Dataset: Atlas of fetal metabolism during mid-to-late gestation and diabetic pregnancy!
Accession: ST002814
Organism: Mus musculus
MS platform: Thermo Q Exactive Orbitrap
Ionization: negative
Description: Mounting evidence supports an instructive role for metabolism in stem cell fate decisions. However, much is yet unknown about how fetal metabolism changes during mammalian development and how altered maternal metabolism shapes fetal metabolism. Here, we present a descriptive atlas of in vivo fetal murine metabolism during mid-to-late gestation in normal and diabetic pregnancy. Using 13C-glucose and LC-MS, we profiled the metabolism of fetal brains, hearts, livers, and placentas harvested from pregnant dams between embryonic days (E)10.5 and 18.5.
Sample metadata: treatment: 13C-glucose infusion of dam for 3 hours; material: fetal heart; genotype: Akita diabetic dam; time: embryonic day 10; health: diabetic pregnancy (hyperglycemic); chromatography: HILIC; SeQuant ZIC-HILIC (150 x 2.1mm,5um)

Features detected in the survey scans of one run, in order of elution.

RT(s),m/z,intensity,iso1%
325,399.1181,6.2e4,-
325,298.9636,6.1e4,-
325,425.0797,6.0e4,-
325,229.1080,5.9e4,-
325,581.0340,4.9e4,-
325,170.0201,3.5e4,-
325,370.0661,3.2e4,-
325,158.0452,3.1e4,-
325,339.0509,2.5e4,-
325,390.0809,2.4e4,-
325,152.0346,2.2e4,-
325,188.0641,2.0e4,-
325,358.0915,1.9e4,-
325,352.0482,1.8e4,-
325,418.1834,1.7e4,-
325,405.1176,1.5e4,-
328,477.0604,2.8e5,14
328,503.0569,2.7e5,17
328,75.0076,2.7e5,-
328,122.9748,1.7e5,-
328,610.1711,1.7e5,23
328,225.0340,1.6e5,-
328,399.2933,1.4e5,-
328,607.1142,1.2e5,-
328,629.0967,1.0e5,30
328,293.1149,8.2e4,-
328,398.8775,8.1e4,-
328,599.1281,7.6e4,-
328,429.0504,7.4e4,-
328,146.0814,7.2e4,-
328,143.0705,6.3e4,-
328,511.0427,6.3e4,-
328,323.0212,6.0e4,-
328,437.0407,5.7e4,-
328,637.0827,5.5e4,-
328,182.9985,5.3e4,-
328,99.7712,4.9e4,-
328,357.0709,4.8e4,-
328,277.0153,4.5e4,-
328,224.0379,4.1e4,-
328,829.1407,3.5e4,-
328,95.0041,3.5e4,-
328,606.1176,3.2e4,-
328,246.9618,3.1e4,-
328,193.0352,3.1e4,-
328,628.0997,3.0e4,-
328,363.1069,3.0e4,-
328,485.0464,2.5e4,-
328,269.2491,2.0e4,-
328,129.9994,1.9e4,-
328,180.0331,1.9e4,-
328,377.0858,1.6e4,-
328,72.9920,1.6e4,-
331,198.9650,3.0e5,7
331,199.0708,2.3e5,-
331,199.0501,1.4e5,-
331,182.9361,1.3e5,-
331,199.0580,1.3e5,-
331,399.1048,1.3e5,-
331,182.8993,1.3e5,-
331,643.0927,1.1e5,-
331,502.0608,7.0e4,-
331,399.1636,6.8e4,-
331,236.9936,6.2e4,-
331,821.1549,6.0e4,-
331,832.1989,5.4e4,-
331,843.1361,5.1e4,-
331,184.9329,4.5e4,-
331,239.0177,4.2e4,-
331,184.8953,3.8e4,-
331,433.0214,3.6e4,-
331,510.0461,3.4e4,-
331,393.1175,3.1e4,-
331,317.0188,3.1e4,-
331,278.0707,2.8e4,-
331,618.1572,2.8e4,-
331,94.9692,2.7e4,-
331,510.1513,2.7e4,-
331,810.2161,2.3e4,-
331,229.0482,2.0e4,-
331,112.0507,1.9e4,-
334,187.0607,1.9e5,-
334,399.0545,1.9e5,-
334,443.0472,9.0e4,-
334,203.0304,5.8e4,-
334,632.1521,5.7e4,-
334,116.0568,5.3e4,-
334,190.9505,5.1e4,-
334,217.1079,4.8e4,-
334,387.1068,4.1e4,-
334,116.0374,4.1e4,-
334,569.1650,3.3e4,-
334,158.0282,2.9e4,-
334,315.0035,2.6e4,-
334,128.9792,2.6e4,-
334,185.0450,1.7e4,-
337,243.0625,3.1e5,11
337,85.0284,1.4e5,-
337,157.0247,1.0e5,-
337,324.0529,7.3e4,-
